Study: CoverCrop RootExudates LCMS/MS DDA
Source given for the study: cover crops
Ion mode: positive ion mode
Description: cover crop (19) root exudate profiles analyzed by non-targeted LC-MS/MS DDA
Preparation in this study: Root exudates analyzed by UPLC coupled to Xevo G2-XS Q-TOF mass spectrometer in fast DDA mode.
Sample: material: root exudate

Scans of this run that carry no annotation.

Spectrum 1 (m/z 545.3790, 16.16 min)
**Dominant, >50%** 462.1456; 374.1824; 226.1617; 487.7080; 394.0279; 321.1252; 227.0308; 377.1240; 428.6942
**Major, 15-50%** 93.0630

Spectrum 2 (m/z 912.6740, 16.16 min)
**Dominant, >50%** 411.0611; 537.4410; 759.4603; 897.1187; 346.0251; 634.9318; 760.1893; 561.3333
**Major, 15-50%** 357.1282; 838.9013

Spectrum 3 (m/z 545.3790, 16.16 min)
**Dominant, >50%** 297.0392; 489.2206; 265.1429
**Major, 15-50%** 342.0211; 501.3186; 122.0328; 233.1086; 321.2156; 527.3832; 145.0225

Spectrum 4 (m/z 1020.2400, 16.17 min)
**Dominant, >50%** 1020.2336
**Minor, 4-15%** 734.9205; 878.6006; 103.0721; 1002.8939; 939.9705; 862.7607; 438.2842; 689.8059; 768.5091

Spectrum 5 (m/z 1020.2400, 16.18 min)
**Dominant, >50%** 405.1905; 647.4901
**Major, 15-50%** 938.8898; 974.8547; 987.7374

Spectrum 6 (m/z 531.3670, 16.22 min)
**Dominant, >50%** 135.0851; 262.9571
**Major, 15-50%** 90.9757; 359.0783; 133.1051; 448.0923; 273.1290; 135.0354; 175.9540

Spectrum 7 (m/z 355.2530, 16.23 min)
**Dominant, >50%** 319.1493; 268.0080; 184.8927; 161.0209
**Major, 15-50%** 315.1531; 275.1571; 243.1777; 147.1160; 219.0604; 222.9064

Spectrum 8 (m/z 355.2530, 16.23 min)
**Dominant, >50%** 194.0964; 187.1081; 149.0684; 319.1837; 271.2031; 133.9882; 309.1712; 219.1016; 135.0929; 265.1834

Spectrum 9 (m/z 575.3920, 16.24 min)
**Dominant, >50%** 575.4003
**Minor, 4-15%** 195.1246; 494.9567; 89.0630; 417.3244; 158.9626; 197.0046; 566.8539; 245.0009; 474.0279

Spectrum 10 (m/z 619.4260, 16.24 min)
**Dominant, >50%** 447.9408; 537.9796; 221.0463

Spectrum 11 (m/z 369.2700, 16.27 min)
**Dominant, >50%** 151.0452; 133.9804; 86.0914
**Major, 15-50%** 173.0860; 175.0388; 233.0814; 149.0909; 139.9864; 179.0734; 191.0682

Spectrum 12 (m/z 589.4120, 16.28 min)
**Dominant, >50%** 323.1167; 155.0842; 239.0182

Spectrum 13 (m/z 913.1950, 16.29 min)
**Dominant, >50%** 349.2272; 484.9348; 490.9795; 780.8820; 259.9021

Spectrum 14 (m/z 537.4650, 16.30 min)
**Dominant, >50%** 309.2806; 231.9859; 207.0307
**Major, 15-50%** 172.0699; 249.0703; 282.2764; 241.0077; 456.3887; 520.2546

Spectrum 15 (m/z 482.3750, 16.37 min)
**Dominant, >50%** 441.3029
**Major, 15-50%** 442.2993
**Minor, 4-15%** 196.1292; 316.1866; 441.2468; 341.1770; 371.1317; 90.9741; 326.9324; 177.1239

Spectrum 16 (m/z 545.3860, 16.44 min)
**Dominant, >50%** 545.3786
**Major, 15-50%** 127.0679; 464.9869; 64.9771; 536.5235; 107.9672; 517.3015; 296.9767

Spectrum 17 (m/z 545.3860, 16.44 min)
**Dominant, >50%** 545.3867
**Minor, 4-15%** 500.1512; 538.0267; 499.3853; 463.9649; 333.1578; 392.1367; 122.9256; 279.0978; 117.0314

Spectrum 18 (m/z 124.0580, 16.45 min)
**Dominant, >50%** 83.0649
**Major, 15-50%** 107.0592; 83.0565; 66.0349; 80.0510
**Minor, 4-15%** 66.0309

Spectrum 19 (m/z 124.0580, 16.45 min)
**Dominant, >50%** 83.0668; 83.0593; 107.0623
**Major, 15-50%** 67.0345
**Minor, 4-15%** 108.0630

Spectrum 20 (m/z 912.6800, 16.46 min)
**Dominant, >50%** 912.6683; 896.8773
**Major, 15-50%** 797.5323; 641.8517; 677.0583; 309.1642; 327.0486; 870.9772; 825.7672; 338.9066

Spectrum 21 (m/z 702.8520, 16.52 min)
**Dominant, >50%** 362.9261; 226.9516; 430.9123; 226.9615
**Minor, 4-15%** 363.9315; 210.9049; 362.9569; 542.9432; 294.9382; 363.9220

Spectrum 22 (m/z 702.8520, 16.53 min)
**Dominant, >50%** 226.9562; 362.9289
**Major, 15-50%** 226.9471; 430.9217; 430.9065
**Minor, 4-15%** 431.9259; 294.9345; 158.9621
**Trace, <4%** 567.2664; 243.9405

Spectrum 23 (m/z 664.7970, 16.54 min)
**Dominant, >50%** 664.8062; 598.3856
**Major, 15-50%** 648.4417; 478.0029; 554.8074; 325.0358; 355.1941; 433.2045; 216.9217

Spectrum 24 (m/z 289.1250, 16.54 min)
**Dominant, >50%** 90.9773
**Major, 15-50%** 124.0862; 166.0975
**Minor, 4-15%** 190.1037; 124.0956; 231.1977; 207.1312; 272.2436; 166.1063; 247.9603

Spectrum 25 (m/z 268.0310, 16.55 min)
**Dominant, >50%** 210.0091; 211.0049; 168.9814; 103.9576
**Major, 15-50%** 227.0363; 168.9886; 127.9578; 186.0047; 144.9828
**Minor, 4-15%** 128.9534

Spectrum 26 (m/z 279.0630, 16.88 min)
**Dominant, >50%** 201.0464
**Minor, 4-15%** 202.0511
**Trace, <4%** 173.0580; 183.0457; 173.0508; 152.9079; 135.8988; 133.9124; 219.8945; 133.9305

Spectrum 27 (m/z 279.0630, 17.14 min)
**Dominant, >50%** 201.0471
**Minor, 4-15%** 202.0518
**Trace, <4%** 174.9245; 122.9960; 173.0563; 123.0058; 133.9141; 199.0331

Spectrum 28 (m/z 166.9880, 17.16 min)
**Dominant, >50%** 84.9631; 84.9568
**Minor, 4-15%** 77.0394; 80.9461; 122.1052; 149.0271; 123.0815; 115.0075; 121.0618; 136.0152

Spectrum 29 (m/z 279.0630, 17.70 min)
**Dominant, >50%** 201.0474
**Minor, 4-15%** 202.0516; 173.0523
**Trace, <4%** 183.0441; 173.0609

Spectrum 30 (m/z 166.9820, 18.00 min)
**Dominant, >50%** 84.9584; 84.9662
**Minor, 4-15%** 84.9409; 133.0167; 98.9680
**Trace, <4%** 141.0760; 77.0407; 149.0264; 80.9480

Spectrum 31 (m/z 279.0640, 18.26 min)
**Dominant, >50%** 201.0469
**Minor, 4-15%** 202.0537; 173.0555
**Trace, <4%** 173.0488; 202.8839; 173.0654; 128.0649

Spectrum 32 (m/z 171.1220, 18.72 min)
**Dominant, >50%** 89.9394
**Major, 15-50%** 71.9329; 84.9624; 113.9723
**Minor, 4-15%** 70.9809; 112.9660; 112.9544; 115.0493

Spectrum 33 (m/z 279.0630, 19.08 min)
**Dominant, >50%** 201.0464
**Minor, 4-15%** 202.0538; 173.0529
**Trace, <4%** 202.0416; 154.0829; 173.0625; 128.0614

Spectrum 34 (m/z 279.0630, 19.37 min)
**Dominant, >50%** 201.0466
**Trace, <4%** 202.0445; 173.0505; 202.0549; 154.0891; 128.0611

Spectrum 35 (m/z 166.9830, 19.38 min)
**Dominant, >50%** 84.9578; 84.9637
**Minor, 4-15%** 104.0110; 77.0403; 94.0689; 77.0353; 133.0132; 133.0878; 80.9952; 90.9038

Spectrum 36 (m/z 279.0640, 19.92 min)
**Dominant, >50%** 201.0476
**Minor, 4-15%** 202.0500; 173.0574
**Trace, <4%** 219.1257; 173.0671; 142.9832
